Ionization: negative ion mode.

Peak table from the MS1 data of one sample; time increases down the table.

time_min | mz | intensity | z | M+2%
4.90 | 750.077 | 3.3e1 | 1 | -
4.90 | 151.045 | 2.7e1 | - | -
4.90 | 1437.220 | 2.4e1 | - | -
4.90 | 463.122 | 1.2e1 | - | -
4.91 | 178.066 | 8.3e1 | - | -
4.91 | 1806.262 | 6.6e1 | 1 | -
4.91 | 696.157 | 4.3e1 | - | -
4.91 | 741.072 | 3.8e1 | - | -
4.91 | 740.080 | 3.7e1 | - | -
4.91 | 1125.080 | 3.0e1 | - | -
4.91 | 135.048 | 2.7e1 | - | -
4.91 | 206.098 | 2.6e1 | - | -
4.91 | 1018.227 | 2.5e1 | - | -
4.91 | 549.133 | 2.4e1 | - | -
4.91 | 771.181 | 1.8e1 | - | -
4.91 | 448.086 | 1.8e1 | - | -
4.91 | 152.050 | 1.7e1 | - | -
4.91 | 734.345 | 1.4e1 | - | -
4.92 | 166.066 | 9.0e1 | - | -
4.92 | 1041.184 | 7.8e1 | - | -
4.92 | 748.064 | 6.7e1 | - | -
4.92 | 1466.172 | 6.2e1 | 1 | -
4.92 | 1126.092 | 5.9e1 | - | -
4.92 | 718.067 | 5.4e1 | - | -
4.92 | 357.142 | 5.2e1 | - | -
4.92 | 224.440 | 4.5e1 | - | -
4.92 | 499.170 | 3.5e1 | - | -
4.92 | 727.121 | 3.3e1 | - | -
4.92 | 433.120 | 3.3e1 | - | -
4.92 | 226.079 | 3.0e1 | - | -
4.92 | 477.068 | 2.9e1 | - | -
4.92 | 489.955 | 2.7e1 | - | -
4.92 | 710.128 | 2.4e1 | - | -
4.92 | 769.040 | 2.3e1 | - | -
4.92 | 678.934 | 2.1e1 | - | -
4.92 | 762.068 | 1.8e1 | - | -
4.92 | 115.921 | 1.8e1 | - | -
4.92 | 372.127 | 1.7e1 | - | -
4.93 | 823.308 | 6.6e1 | 1 | -
4.93 | 137.012 | 5.6e1 | - | -
